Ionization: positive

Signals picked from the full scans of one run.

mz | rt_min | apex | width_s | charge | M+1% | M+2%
158.961 | 0.19 | 6.3e1 | 19 | - | - | -
158.963 | 0.49 | 6.5e1 | 28 | - | - | -
139.989 | 0.60 | 5.5e1 | 23 | - | - | -
186.970 | 0.61 | 8.1e1 | 6 | - | - | -
142.992 | 0.61 | 4.1e1 | 13 | - | - | -
413.875 | 0.71 | 8.7e1 | 5 | - | - | -
556.858 | 0.73 | 3.0e2 | 5 | 1 | 49 | 56
426.899 | 0.73 | 1.7e2 | 6 | - | - | -
642.865 | 0.73 | 1.5e2 | 5 | - | - | -
114.988 | 0.73 | 1.1e2 | 6 | - | - | -
528.861 | 0.73 | 1.1e2 | 6 | 1 | 50 | -
428.898 | 0.73 | 9.9e1 | 5 | - | - | -
674.821 | 0.73 | 8.0e1 | 5 | - | - | -
788.792 | 0.73 | 5.0e1 | 5 | - | - | -
130.967 | 0.73 | 4.3e1 | 6 | - | - | -
615.839 | 0.73 | 3.6e1 | 5 | - | - | -
624.816 | 0.73 | 3.2e1 | 4 | - | - | -
198.936 | 0.75 | 8.9e2 | 4 | - | - | -
110.001 | 0.75 | 7.7e2 | 5 | - | - | -
458.854 | 0.75 | 4.8e2 | 5 | 1 | 26 | -
442.877 | 0.75 | 4.8e2 | 6 | 1 | 39 | 41
223.988 | 0.75 | 4.8e2 | 5 | - | - | -
328.896 | 0.75 | 3.6e2 | 5 | - | - | -
125.986 | 0.75 | 3.5e2 | 7 | - | - | -
572.835 | 0.75 | 3.2e2 | 5 | - | - | -
112.007 | 0.75 | 3.1e2 | 7 | - | - | -
638.877 | 0.75 | 2.4e2 | 4 | - | - | -
344.874 | 0.75 | 2.3e2 | 5 | - | - | -
312.920 | 0.75 | 1.9e2 | 5 | - | - | -
474.829 | 0.75 | 1.8e2 | 4 | - | - | -
656.856 | 0.75 | 1.8e2 | 5 | - | - | -
654.859 | 0.75 | 1.7e2 | 5 | - | - | -
588.813 | 0.75 | 1.7e2 | 6 | - | - | -
414.881 | 0.75 | 1.7e2 | 6 | - | - | -
224.991 | 0.75 | 1.6e2 | 6 | - | - | -
400.907 | 0.75 | 1.6e2 | 5 | - | - | -
670.839 | 0.75 | 1.5e2 | 4 | - | - | -
225.988 | 0.75 | 1.5e2 | 6 | - | - | -
574.831 | 0.75 | 1.3e2 | 5 | - | - | -
382.928 | 0.75 | 1.3e2 | 5 | - | - | -
